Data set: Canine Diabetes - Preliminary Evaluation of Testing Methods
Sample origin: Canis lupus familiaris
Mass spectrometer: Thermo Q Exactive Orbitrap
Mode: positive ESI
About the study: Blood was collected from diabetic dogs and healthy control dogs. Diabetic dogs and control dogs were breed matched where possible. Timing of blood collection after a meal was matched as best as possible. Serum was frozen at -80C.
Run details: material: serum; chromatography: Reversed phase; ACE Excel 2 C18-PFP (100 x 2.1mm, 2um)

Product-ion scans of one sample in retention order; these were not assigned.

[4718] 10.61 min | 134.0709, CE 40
mz 71.0291 intensity 6.8 / mz 89.0021 intensity 14.8 / mz 90.0006 intensity 48.9 / mz 91.0004 intensity 7.0 /
mz 98.0068 intensity 8.8 / mz 99.0059 intensity 100.0 / mz 100.0054 intensity 13.5 / mz 108.0116 intensity 9.5 /
mz 119.9572 intensity 12.6 / mz 120.9643 intensity 10.5 / mz 134.0710 intensity 55.9

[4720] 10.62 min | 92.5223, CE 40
mz 55.2939 intensity 100.0 / mz 61.7253 intensity 95.8 / mz 80.5861 intensity 93.3

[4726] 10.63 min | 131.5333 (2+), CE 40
mz 76.5151 intensity 14.6 / mz 85.5206 intensity 12.3 / mz 87.0040 intensity 29.9 / mz 88.0043 intensity 55.3 /
mz 88.0231 intensity 11.3 / mz 89.0020 intensity 13.8 / mz 97.0095 intensity 100.0 / mz 98.0072 intensity 28.2 /
mz 99.5120 intensity 21.1 / mz 106.0145 intensity 14.1 / mz 108.5175 intensity 8.9 / mz 115.9638 intensity 17.5 /
mz 116.9718 intensity 8.8 / mz 133.9744 intensity 16.3

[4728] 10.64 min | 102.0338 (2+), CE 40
mz 56.9651 intensity 100.0 / mz 58.5049 intensity 10.3 / mz 59.0606 intensity 14.0 / mz 60.0448 intensity 60.9 /
mz 61.0400 intensity 10.4 / mz 67.5099 intensity 44.3 / mz 76.5151 intensity 43.8 / mz 79.0178 intensity 28.3 /
mz 85.5204 intensity 7.1 / mz 88.0231 intensity 49.6 / mz 97.0283 intensity 6.6

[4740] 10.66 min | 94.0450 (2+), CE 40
mz 59.5213 intensity 18.5 / mz 68.5265 intensity 15.9 / mz 71.0291 intensity 100.0 / mz 71.5297 intensity 14.6 /
mz 72.0279 intensity 5.2 / mz 80.0343 intensity 55.1 / mz 80.5350 intensity 7.6 / mz 82.5371 intensity 13.8 /
mz 100.0244 intensity 5.2 / mz 118.0345 intensity 4.3

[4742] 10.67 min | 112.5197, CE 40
mz 56.9653 intensity 6.2 / mz 59.9304 intensity 6.8 / mz 77.0127 intensity 19.8 / mz 86.0180 intensity 10.8 /
mz 88.0043 intensity 5.5 / mz 89.0019 intensity 76.4 / mz 90.0008 intensity 6.6 / mz 98.0072 intensity 100.0 /
mz 99.0060 intensity 8.6 / mz 109.0913 intensity 4.6

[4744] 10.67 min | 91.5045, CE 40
mz 50.7009 intensity 46.4 / mz 56.9650 intensity 100.0 / mz 67.9927 intensity 55.6 / mz 87.4247 intensity 48.3

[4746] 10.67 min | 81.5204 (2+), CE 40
mz 54.0343 intensity 78.9 / mz 56.9650 intensity 100.0 / mz 58.3344 intensity 47.4 / mz 67.5100 intensity 54.6 /
mz 74.9386 intensity 44.3 / mz 102.1471 intensity 46.7 / mz 111.4596 intensity 42.5 / mz 150.4785 intensity 43.4

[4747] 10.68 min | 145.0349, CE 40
mz 60.9580 intensity 7.1 / mz 62.9292 intensity 62.5 / mz 81.0142 intensity 5.5 / mz 84.9597 intensity 10.4 /
mz 90.0194 intensity 13.0 / mz 97.0076 intensity 11.4 / mz 121.9660 intensity 100.0 / mz 122.0190 intensity 45.5

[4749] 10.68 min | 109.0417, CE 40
mz 72.9373 intensity 4.7 / mz 74.9978 intensity 9.1 / mz 77.9989 intensity 4.9 / mz 84.0029 intensity 6.1 /
mz 86.0065 intensity 8.3 / mz 87.0040 intensity 100.0 / mz 96.0094 intensity 25.9

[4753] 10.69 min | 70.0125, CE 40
mz 69.0449 intensity 100.0 / mz 70.0288 intensity 5.7 / mz 70.0398 intensity 4.1 / mz 70.0482 intensity 6.0 /
mz 70.0652 intensity 11.1

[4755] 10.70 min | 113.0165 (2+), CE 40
mz 57.0338 intensity 8.7 / mz 67.0541 intensity 9.9 / mz 71.0492 intensity 7.2 / mz 89.0019 intensity 82.6 /
mz 90.0006 intensity 24.6 / mz 91.0012 intensity 24.7 / mz 95.0606 intensity 8.6 / mz 98.0073 intensity 100.0 /
mz 99.0061 intensity 38.2 / mz 100.0058 intensity 9.6 / mz 117.9594 intensity 37.4 / mz 118.9676 intensity 8.8 /
mz 119.9572 intensity 6.4 / mz 135.9703 intensity 22.5

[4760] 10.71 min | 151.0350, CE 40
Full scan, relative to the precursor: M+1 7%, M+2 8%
mz 86.9925 intensity 10.5 / mz 87.0040 intensity 7.1 / mz 88.0041 intensity 82.9 / mz 91.0540 intensity 9.3 /
mz 97.0097 intensity 100.0 / mz 100.0243 intensity 23.1 / mz 105.0031 intensity 27.4 / mz 106.0150 intensity 9.6 /
mz 115.9637 intensity 23.1 / mz 118.0348 intensity 18.5 / mz 123.0136 intensity 8.0 / mz 128.0187 intensity 22.7 /
mz 133.9751 intensity 8.4 / mz 146.0293 intensity 9.4

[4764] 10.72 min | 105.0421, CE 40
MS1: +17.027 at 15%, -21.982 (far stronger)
mz 58.0655 intensity 14.6 / mz 60.9581 intensity 100.0 / mz 61.0398 intensity 11.6 / mz 64.0158 intensity 60.5 /
mz 74.0511 intensity 8.4 / mz 90.0198 intensity 37.9 / mz 105.0447 intensity 81.8

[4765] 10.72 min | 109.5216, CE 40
mz 72.9371 intensity 6.3 / mz 77.9986 intensity 4.7 / mz 86.0064 intensity 4.6 / mz 87.0040 intensity 100.0 /
mz 96.0094 intensity 26.9

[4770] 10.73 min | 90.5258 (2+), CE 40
mz 56.9650 intensity 100.0 / mz 60.0040 intensity 15.6 / mz 76.5154 intensity 32.3 / mz 88.0229 intensity 18.5 /
mz 129.8508 intensity 15.6 / mz 136.9417 intensity 17.9 / mz 160.0495 intensity 14.4 / mz 172.5849 intensity 16.3

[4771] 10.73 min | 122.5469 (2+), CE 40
mz 56.9651 intensity 82.4 / mz 58.5048 intensity 10.4 / mz 67.5100 intensity 41.1 / mz 70.0126 intensity 9.2 /
mz 76.5151 intensity 38.3 / mz 79.0177 intensity 86.6 / mz 85.5204 intensity 5.4 / mz 88.0232 intensity 100.0 /
mz 90.5259 intensity 5.8 / mz 97.0283 intensity 8.0 / mz 99.5310 intensity 5.7

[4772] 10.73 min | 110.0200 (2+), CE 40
mz 72.9373 intensity 5.2 / mz 86.5057 intensity 12.5 / mz 87.0040 intensity 100.0 / mz 87.5055 intensity 6.3 /
mz 88.0040 intensity 5.1 / mz 96.0094 intensity 27.6 / mz 97.0094 intensity 8.6 / mz 98.5118 intensity 6.7 /
mz 113.9634 intensity 33.6 / mz 131.9740 intensity 22.5

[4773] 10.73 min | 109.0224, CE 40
mz 72.9373 intensity 5.2 / mz 74.9976 intensity 7.5 / mz 77.9988 intensity 5.5 / mz 86.0065 intensity 13.8 /
mz 87.0040 intensity 100.0 / mz 96.0094 intensity 25.3

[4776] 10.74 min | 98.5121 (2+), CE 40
mz 51.1433 intensity 10.6 / mz 56.0499 intensity 19.3 / mz 56.9651 intensity 52.2 / mz 57.0450 intensity 100.0 /
mz 57.0532 intensity 19.0 / mz 70.0655 intensity 10.9 / mz 72.0443 intensity 52.0 / mz 76.5150 intensity 11.4 /
mz 87.0044 intensity 16.4 / mz 115.7881 intensity 10.6 / mz 116.9945 intensity 13.0 / mz 130.2293 intensity 11.0 /
mz 131.9748 intensity 13.5 / mz 184.7785 intensity 11.8

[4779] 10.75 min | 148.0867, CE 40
mz 56.0440 intensity 14.2 / mz 64.9275 intensity 82.3 / mz 101.9138 intensity 13.0 / mz 110.9613 intensity 15.0 /
mz 123.9641 intensity 100.0 / mz 124.0147 intensity 34.4 / mz 148.0867 intensity 49.2

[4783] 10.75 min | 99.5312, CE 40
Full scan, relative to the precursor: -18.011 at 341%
mz 50.2932 intensity 88.1 / mz 55.2163 intensity 89.2 / mz 56.2071 intensity 84.2 / mz 71.7337 intensity 85.6 /
mz 84.9181 intensity 75.4 / mz 92.8057 intensity 100.0

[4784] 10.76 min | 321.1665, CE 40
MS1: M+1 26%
mz 63.5531 intensity 72.2 / mz 73.4251 intensity 70.1 / mz 142.6025 intensity 71.1 / mz 224.3289 intensity 82.8 /
mz 321.1686 intensity 100.0

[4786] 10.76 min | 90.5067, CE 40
mz 50.2331 intensity 18.2 / mz 52.0578 intensity 19.3 / mz 56.9650 intensity 100.0 / mz 63.8642 intensity 17.8 /
mz 72.5599 intensity 16.0 / mz 76.5154 intensity 32.0 / mz 83.3833 intensity 20.7

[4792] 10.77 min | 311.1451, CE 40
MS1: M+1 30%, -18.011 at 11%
mz 68.9924 intensity 86.1 / mz 75.9034 intensity 100.0 / mz 164.9833 intensity 77.1 / mz 175.0609 intensity 82.5 /
mz 206.2458 intensity 82.6

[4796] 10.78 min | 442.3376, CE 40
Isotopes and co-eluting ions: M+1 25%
mz 57.0702 intensity 41.9 / mz 59.0494 intensity 100.0 / mz 187.9693 intensity 27.5 / mz 303.0611 intensity 29.8

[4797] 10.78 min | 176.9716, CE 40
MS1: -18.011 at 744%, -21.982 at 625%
mz 55.9343 intensity 37.7 / mz 56.2802 intensity 27.5 / mz 57.7768 intensity 24.5 / mz 65.4504 intensity 30.2 /
mz 72.9378 intensity 31.3 / mz 74.4608 intensity 26.3 / mz 78.2869 intensity 27.1 / mz 92.0762 intensity 100.0 /
mz 144.8049 intensity 26.6

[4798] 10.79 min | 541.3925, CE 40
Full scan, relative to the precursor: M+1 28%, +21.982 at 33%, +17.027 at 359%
mz 59.0493 intensity 100.0 / mz 61.8851 intensity 13.6 / mz 138.0991 intensity 14.2

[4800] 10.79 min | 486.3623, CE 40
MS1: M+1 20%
mz 59.0494 intensity 100.0 / mz 60.6678 intensity 20.5 / mz 86.1556 intensity 20.5 / mz 89.7827 intensity 21.6 /
mz 140.5725 intensity 20.5 / mz 211.9668 intensity 18.8

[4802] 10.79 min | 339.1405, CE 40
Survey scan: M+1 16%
mz 78.5553 intensity 90.8 / mz 83.9126 intensity 78.4 / mz 103.8083 intensity 80.3 / mz 218.6469 intensity 88.3 /
mz 255.9280 intensity 100.0 / mz 266.8754 intensity 83.3

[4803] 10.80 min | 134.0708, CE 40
mz 56.9563 intensity 6.5 / mz 71.0290 intensity 8.0 / mz 89.0019 intensity 13.1 / mz 90.0010 intensity 53.9 /
mz 91.0006 intensity 38.7 / mz 98.0073 intensity 30.0 / mz 99.0058 intensity 100.0 / mz 100.0055 intensity 33.3 /
mz 108.0115 intensity 8.3 / mz 109.1295 intensity 5.7 / mz 119.9568 intensity 26.9 / mz 120.9650 intensity 9.8 /
mz 134.0711 intensity 42.4

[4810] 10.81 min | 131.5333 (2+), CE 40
mz 76.5151 intensity 13.9 / mz 85.5206 intensity 13.1 / mz 87.0040 intensity 23.5 / mz 88.0042 intensity 53.6 /
mz 88.0229 intensity 8.0 / mz 89.0020 intensity 14.6 / mz 97.0095 intensity 100.0 / mz 98.0072 intensity 26.9 /
mz 99.5120 intensity 23.2 / mz 106.0146 intensity 12.7 / mz 108.5174 intensity 10.8 / mz 115.9640 intensity 16.3 /
mz 116.9719 intensity 8.8 / mz 133.9744 intensity 17.2

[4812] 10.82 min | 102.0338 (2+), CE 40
mz 56.9651 intensity 100.0 / mz 58.5049 intensity 8.7 / mz 59.0606 intensity 14.3 / mz 60.0448 intensity 69.9 /
mz 61.0398 intensity 15.0 / mz 67.5100 intensity 41.0 / mz 76.5151 intensity 62.3 / mz 79.0179 intensity 30.0 /
mz 88.0232 intensity 43.4 / mz 97.0285 intensity 10.5

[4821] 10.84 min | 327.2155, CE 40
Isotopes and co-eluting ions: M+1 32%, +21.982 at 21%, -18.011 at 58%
mz 61.0020 intensity 74.3 / mz 92.4991 intensity 75.3 / mz 140.6268 intensity 79.3 / mz 152.5068 intensity 100.0 /
mz 224.5385 intensity 83.9 / mz 311.5035 intensity 81.6

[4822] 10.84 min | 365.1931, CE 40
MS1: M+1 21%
mz 112.0948 intensity 87.8 / mz 234.9289 intensity 100.0 / mz 317.9558 intensity 95.4 / mz 355.7001 intensity 90.6

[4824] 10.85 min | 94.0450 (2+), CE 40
mz 59.5213 intensity 16.7 / mz 68.5265 intensity 12.5 / mz 71.0291 intensity 100.0 / mz 71.5298 intensity 12.3 /
mz 72.0280 intensity 7.7 / mz 80.0343 intensity 42.8 / mz 80.5351 intensity 5.8 / mz 82.5371 intensity 9.7 /
mz 100.0242 intensity 4.0

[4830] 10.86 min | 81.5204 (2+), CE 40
mz 54.0341 intensity 100.0 / mz 56.9652 intensity 50.6 / mz 59.6135 intensity 38.7 / mz 67.5100 intensity 45.2 /
mz 92.0835 intensity 64.8 / mz 108.0498 intensity 43.6 / mz 130.8049 intensity 40.8 / mz 147.9817 intensity 40.3

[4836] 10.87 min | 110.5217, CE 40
mz 72.9373 intensity 4.9 / mz 77.9985 intensity 5.5 / mz 87.0040 intensity 100.0 / mz 88.0042 intensity 34.3 /
mz 96.0096 intensity 28.9 / mz 97.0096 intensity 35.0

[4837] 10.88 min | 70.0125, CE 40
mz 69.0449 intensity 100.0 / mz 70.0289 intensity 5.8 / mz 70.0400 intensity 5.0 / mz 70.0481 intensity 5.9 /
mz 70.0652 intensity 13.0

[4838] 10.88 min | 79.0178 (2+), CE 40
mz 52.0184 intensity 100.0 / mz 52.2657 intensity 19.7 / mz 60.0446 intensity 87.5 / mz 67.1964 intensity 23.8 /
mz 74.0687 intensity 18.7 / mz 107.5568 intensity 24.5 / mz 113.9290 intensity 21.6

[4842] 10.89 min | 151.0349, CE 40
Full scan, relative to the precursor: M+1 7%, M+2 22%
mz 68.9522 intensity 7.6 / mz 78.9986 intensity 4.6 / mz 86.9925 intensity 4.4 / mz 87.0040 intensity 7.1 /
mz 88.0040 intensity 65.3 / mz 91.0540 intensity 5.8 / mz 97.0095 intensity 100.0 / mz 100.0240 intensity 6.5 /
mz 105.0031 intensity 14.8 / mz 106.0150 intensity 14.6 / mz 115.9639 intensity 24.0 / mz 118.0348 intensity 8.1 /
mz 128.0197 intensity 17.8 / mz 133.9746 intensity 16.1

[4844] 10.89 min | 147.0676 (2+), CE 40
mz 56.9651 intensity 100.0 / mz 57.0701 intensity 23.7 / mz 64.9274 intensity 22.2 / mz 67.5100 intensity 21.7 /
mz 69.0699 intensity 16.6 / mz 76.5150 intensity 22.2 / mz 97.9914 intensity 13.8 / mz 112.5436 intensity 79.9 /
mz 116.0017 intensity 14.1 / mz 121.5493 intensity 34.7 / mz 123.9642 intensity 42.6 / mz 124.0520 intensity 29.4 /
mz 189.0430 intensity 28.4 / mz 207.0535 intensity 30.7

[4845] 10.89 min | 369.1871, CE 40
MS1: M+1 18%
mz 148.9617 intensity 43.1 / mz 162.9413 intensity 100.0 / mz 171.9777 intensity 51.9 / mz 283.1661 intensity 28.6

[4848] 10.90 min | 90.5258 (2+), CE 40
mz 56.9649 intensity 100.0 / mz 73.9052 intensity 43.3 / mz 75.3620 intensity 50.0 / mz 76.5151 intensity 60.7 /
mz 88.1951 intensity 48.7 / mz 141.7647 intensity 49.0 / mz 162.6486 intensity 45.8

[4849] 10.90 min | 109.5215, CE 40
mz 72.9372 intensity 5.3 / mz 74.9976 intensity 4.9 / mz 77.9986 intensity 5.4 / mz 86.0063 intensity 7.2 /
mz 87.0040 intensity 100.0 / mz 96.0092 intensity 27.5

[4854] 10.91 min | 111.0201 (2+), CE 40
mz 56.9650 intensity 12.4 / mz 76.5150 intensity 17.4 / mz 85.5203 intensity 20.2 / mz 87.0040 intensity 100.0 /
mz 87.5054 intensity 7.4 / mz 88.0040 intensity 40.5 / mz 89.0019 intensity 6.3 / mz 96.0092 intensity 26.0 /
mz 97.0095 intensity 53.1 / mz 98.0073 intensity 12.9 / mz 113.9635 intensity 39.4 / mz 115.9638 intensity 21.2 /
mz 131.9740 intensity 21.6 / mz 133.9744 intensity 8.2

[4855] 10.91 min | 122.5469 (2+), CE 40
mz 56.9650 intensity 81.2 / mz 58.5047 intensity 11.0 / mz 67.5099 intensity 40.4 / mz 70.0126 intensity 9.1 /
mz 76.5150 intensity 38.2 / mz 79.0179 intensity 90.9 / mz 85.5206 intensity 5.0 / mz 88.0231 intensity 100.0 /
mz 88.5250 intensity 4.2 / mz 90.5258 intensity 6.1 / mz 97.0285 intensity 8.3 / mz 99.5309 intensity 6.1

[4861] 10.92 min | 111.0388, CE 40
mz 56.9652 intensity 6.7 / mz 72.9372 intensity 6.4 / mz 87.0041 intensity 100.0 / mz 88.0041 intensity 40.5 /
mz 88.0235 intensity 5.6 / mz 89.0021 intensity 4.5 / mz 92.0827 intensity 5.1 / mz 96.0092 intensity 27.0 /
mz 97.0095 intensity 59.0 / mz 98.0069 intensity 4.8 / mz 106.0146 intensity 6.1

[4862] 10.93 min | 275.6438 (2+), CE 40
mz 54.9762 intensity 62.7 / mz 115.0347 intensity 100.0 / mz 115.0775 intensity 65.8 / mz 143.3787 intensity 70.5 /
mz 160.3604 intensity 83.1 / mz 208.9247 intensity 68.8 / mz 242.0224 intensity 70.8 / mz 349.3650 intensity 89.8 /
mz 413.0848 intensity 99.8

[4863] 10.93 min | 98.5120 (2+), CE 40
mz 56.0497 intensity 10.9 / mz 56.9651 intensity 54.3 / mz 57.0450 intensity 100.0 / mz 57.0531 intensity 25.2 /
mz 62.0642 intensity 10.2 / mz 70.3427 intensity 10.0 / mz 71.0492 intensity 10.8 / mz 72.0444 intensity 14.4 /
mz 87.0034 intensity 10.7 / mz 96.6233 intensity 10.6 / mz 117.7386 intensity 10.9 / mz 147.3484 intensity 11.0 /
mz 158.9015 intensity 10.7 / mz 196.3354 intensity 10.7

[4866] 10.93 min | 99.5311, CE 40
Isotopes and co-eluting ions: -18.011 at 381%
mz 83.0125 intensity 100.0 / mz 95.1187 intensity 75.5

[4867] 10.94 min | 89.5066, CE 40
mz 55.0546 intensity 24.0 / mz 56.9650 intensity 100.0 / mz 72.0447 intensity 37.8 / mz 72.0808 intensity 62.1

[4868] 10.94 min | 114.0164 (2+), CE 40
mz 59.5213 intensity 8.2 / mz 62.0238 intensity 4.1 / mz 68.5265 intensity 7.3 / mz 71.0291 intensity 100.0 /
mz 71.5299 intensity 5.4 / mz 80.0343 intensity 50.2 / mz 82.5371 intensity 15.9 / mz 91.0012 intensity 4.9 /
mz 91.5423 intensity 4.2

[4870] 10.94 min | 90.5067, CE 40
mz 50.4550 intensity 33.1 / mz 52.0624 intensity 29.1 / mz 56.9651 intensity 100.0 / mz 57.3269 intensity 29.8 /
mz 63.5762 intensity 25.1 / mz 64.4534 intensity 27.1 / mz 64.5290 intensity 28.7 / mz 67.5100 intensity 30.9 /
mz 67.7890 intensity 28.0 / mz 76.5151 intensity 39.4

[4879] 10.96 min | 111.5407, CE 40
mz 56.9651 intensity 11.6 / mz 57.0175 intensity 6.6 / mz 88.0042 intensity 55.7 / mz 89.0021 intensity 35.4 /
mz 97.0095 intensity 100.0 / mz 98.0070 intensity 41.0 / mz 106.0147 intensity 7.8

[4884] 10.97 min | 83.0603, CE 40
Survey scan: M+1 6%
mz 56.0496 intensity 31.9 / mz 83.0602 intensity 100.0

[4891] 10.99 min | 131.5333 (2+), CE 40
mz 76.5151 intensity 10.9 / mz 85.5204 intensity 9.0 / mz 87.0040 intensity 18.8 / mz 88.0041 intensity 58.8 /
mz 88.0232 intensity 7.5 / mz 89.0020 intensity 13.5 / mz 97.0096 intensity 100.0 / mz 98.0072 intensity 26.0 /
mz 99.5121 intensity 21.0 / mz 106.0146 intensity 14.0 / mz 108.5174 intensity 10.1 / mz 115.9638 intensity 17.2 /
mz 116.9719 intensity 9.4 / mz 133.9744 intensity 16.3

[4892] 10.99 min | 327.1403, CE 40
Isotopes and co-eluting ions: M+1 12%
mz 137.0582 intensity 86.6 / mz 252.7327 intensity 86.5 / mz 271.2275 intensity 100.0 / mz 285.3108 intensity 80.1

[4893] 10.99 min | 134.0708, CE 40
mz 57.9518 intensity 5.0 / mz 89.0021 intensity 6.4 / mz 90.0005 intensity 65.6 / mz 91.0004 intensity 9.0 /
mz 98.0073 intensity 7.0 / mz 99.0059 intensity 100.0 / mz 100.0058 intensity 37.2 / mz 108.0111 intensity 8.0 /
mz 117.9590 intensity 5.4 / mz 119.9572 intensity 20.9 / mz 120.9650 intensity 9.9 / mz 134.0710 intensity 41.1

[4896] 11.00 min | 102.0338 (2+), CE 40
mz 56.9651 intensity 100.0 / mz 59.0607 intensity 12.8 / mz 60.0446 intensity 75.7 / mz 61.0399 intensity 15.2 /
mz 67.5100 intensity 43.2 / mz 76.5151 intensity 40.7 / mz 79.0177 intensity 27.2 / mz 88.0229 intensity 38.5
